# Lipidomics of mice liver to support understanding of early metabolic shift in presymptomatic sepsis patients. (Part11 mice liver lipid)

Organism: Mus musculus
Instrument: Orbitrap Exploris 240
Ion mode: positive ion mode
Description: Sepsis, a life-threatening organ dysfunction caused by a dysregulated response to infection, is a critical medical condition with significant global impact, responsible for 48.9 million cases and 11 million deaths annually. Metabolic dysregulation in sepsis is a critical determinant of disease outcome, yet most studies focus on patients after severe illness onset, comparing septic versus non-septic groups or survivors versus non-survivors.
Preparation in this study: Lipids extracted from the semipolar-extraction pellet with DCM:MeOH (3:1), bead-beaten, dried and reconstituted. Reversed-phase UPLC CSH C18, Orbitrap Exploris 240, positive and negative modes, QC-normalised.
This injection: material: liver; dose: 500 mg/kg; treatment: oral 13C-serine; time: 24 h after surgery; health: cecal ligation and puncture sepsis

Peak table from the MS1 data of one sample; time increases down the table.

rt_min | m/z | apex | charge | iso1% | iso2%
10.45 | 361.366 | 2.3e5 | - | - | -
10.45 | 338.342 | 2.1e5 | - | - | -
10.46 | 812.519 | 1.2e6 | - | - | -
10.46 | 788.029 | 1.2e6 | 1 | 31 | -
10.46 | 627.534 | 8.0e5 | - | - | -
10.46 | 203.086 | 7.9e5 | - | - | -
10.46 | 806.570 | 4.5e5 | - | - | -
10.46 | 1182.292 | 4.5e5 | 2 | 175 | -
10.46 | 1194.287 | 3.6e5 | 2 | 81 | -
10.46 | 858.513 | 1.9e5 | - | - | -
10.47 | 852.507 | 1.3e6 | 1 | 49 | -
10.47 | 744.553 | 1.3e6 | 1 | 63 | -
10.47 | 782.567 | 5.4e5 | 1 | 56 | -
10.47 | 1431.000 | 5.4e5 | - | - | -
10.47 | 359.028 | 2.6e5 | - | - | -
10.47 | 828.492 | 2.5e5 | - | - | -
10.47 | 245.100 | 2.2e5 | - | - | -
10.48 | 1040.332 | 1.0e6 | 1 | 74 | -
10.48 | 749.589 | 3.8e5 | - | - | -
10.48 | 759.573 | 3.8e5 | - | - | -
10.48 | 843.649 | 3.7e5 | - | - | -
10.48 | 227.448 | 2.1e5 | - | - | -
10.48 | 223.064 | 1.8e5 | - | - | -
10.49 | 768.672 | 5.1e5 | - | - | -
10.49 | 1031.316 | 4.9e5 | - | - | -
10.49 | 331.248 | 3.6e5 | - | - | -
10.49 | 867.471 | 3.5e5 | - | - | -
10.49 | 824.473 | 3.1e5 | - | - | -
10.49 | 734.528 | 2.5e5 | - | - | -
10.49 | 242.121 | 2.2e5 | - | - | -
10.49 | 818.602 | 2.1e5 | - | - | -
10.49 | 344.228 | 1.7e5 | - | - | -
10.50 | 813.522 | 6.1e5 | - | - | -
10.50 | 848.509 | 5.2e5 | 1 | 57 | -
10.50 | 1432.003 | 4.6e5 | 1 | 67 | -
10.50 | 964.252 | 3.4e5 | - | - | -
10.50 | 963.251 | 2.5e5 | - | - | -
10.50 | 780.568 | 2.4e5 | - | - | -
10.51 | 694.496 | 1.0e6 | 1 | 61 | -
10.51 | 748.585 | 8.9e5 | - | - | -
10.51 | 1370.955 | 6.3e5 | - | - | -
10.51 | 614.484 | 4.1e5 | - | - | -
10.51 | 523.450 | 3.8e5 | - | - | -
10.51 | 748.543 | 3.6e5 | - | - | -
10.51 | 704.412 | 3.3e5 | - | - | -
10.51 | 1044.202 | 2.5e5 | - | - | -
10.51 | 403.754 | 2.1e5 | - | - | -
10.51 | 584.473 | 2.0e5 | - | - | -
10.51 | 664.496 | 1.8e5 | - | - | -
10.51 | 432.280 | 1.7e5 | - | - | -
10.52 | 778.587 | 3.7e5 | 1 | 56 | -
10.52 | 746.558 | 2.7e5 | - | - | -
10.52 | 452.395 | 2.5e5 | - | - | -
10.52 | 274.274 | 2.5e5 | - | - | -
10.52 | 543.339 | 1.8e5 | - | - | -
10.52 | 426.342 | 1.8e5 | - | - | -
10.53 | 721.506 | 4.1e5 | - | - | -
10.53 | 236.168 | 3.6e5 | - | - | -
10.53 | 1025.298 | 3.4e5 | - | - | -
10.53 | 736.474 | 3.2e5 | - | - | -
10.53 | 387.214 | 1.8e5 | - | - | -
10.53 | 372.244 | 1.7e5 | - | - | -
10.53 | 214.089 | 1.4e5 | - | - | -
10.53 | 225.132 | 1.3e5 | - | - | -
10.54 | 796.621 | 7.4e5 | 1 | 46 | -
10.54 | 1371.962 | 5.5e5 | 1 | 47 | -
10.54 | 1020.219 | 5.1e5 | 1 | 79 | 51
10.54 | 1019.215 | 4.8e5 | - | - | -
10.54 | 725.536 | 4.2e5 | - | - | -
10.54 | 1347.884 | 2.0e5 | - | - | -
10.54 | 892.543 | 1.9e5 | - | - | -
10.54 | 553.407 | 1.6e5 | - | - | -
10.56 | 371.101 | 2.8e5 | 1 | 37 | -
10.56 | 1045.206 | 2.4e5 | 1 | 77 | -
10.56 | 408.368 | 1.6e5 | - | - | -
10.56 | 842.602 | 1.4e5 | - | - | -
10.57 | 1039.314 | 4.4e5 | - | - | -
10.58 | 816.550 | 2.6e5 | - | - | -
10.58 | 610.625 | 1.9e5 | 1 | 35 | -
10.59 | 821.626 | 7.7e5 | - | - | -
10.59 | 540.453 | 6.4e5 | 1 | 48 | 9
10.60 | 537.535 | 1.8e5 | - | - | -
10.64 | 540.535 | 6.6e5 | 1 | 50 | 20
10.64 | 214.918 | 2.6e5 | - | - | -
10.67 | 985.237 | 4.6e5 | 1 | 87 | 52
10.67 | 984.236 | 4.5e5 | - | - | -
10.67 | 562.518 | 2.4e5 | 1 | 51 | -
10.72 | 791.615 | 1.2e5 | - | - | -
10.77 | 862.632 | 1.8e5 | - | - | -
10.78 | 824.615 | 7.5e5 | 1 | 49 | -
10.81 | 232.928 | 1.4e5 | - | - | -
10.83 | 823.640 | 1.8e5 | - | - | -
10.86 | 720.590 | 8.4e5 | 1 | 49 | 15
10.86 | 676.589 | 5.7e5 | 1 | 47 | 13
10.86 | 835.220 | 3.4e5 | 1 | 78 | 42
10.86 | 690.604 | 1.7e5 | 1 | 52 | -
10.87 | 371.241 | 4.2e5 | - | - | -
10.87 | 788.518 | 3.9e5 | 1 | 51 | -
10.87 | 834.220 | 3.9e5 | - | - | -
10.87 | 822.633 | 3.4e5 | - | - | -
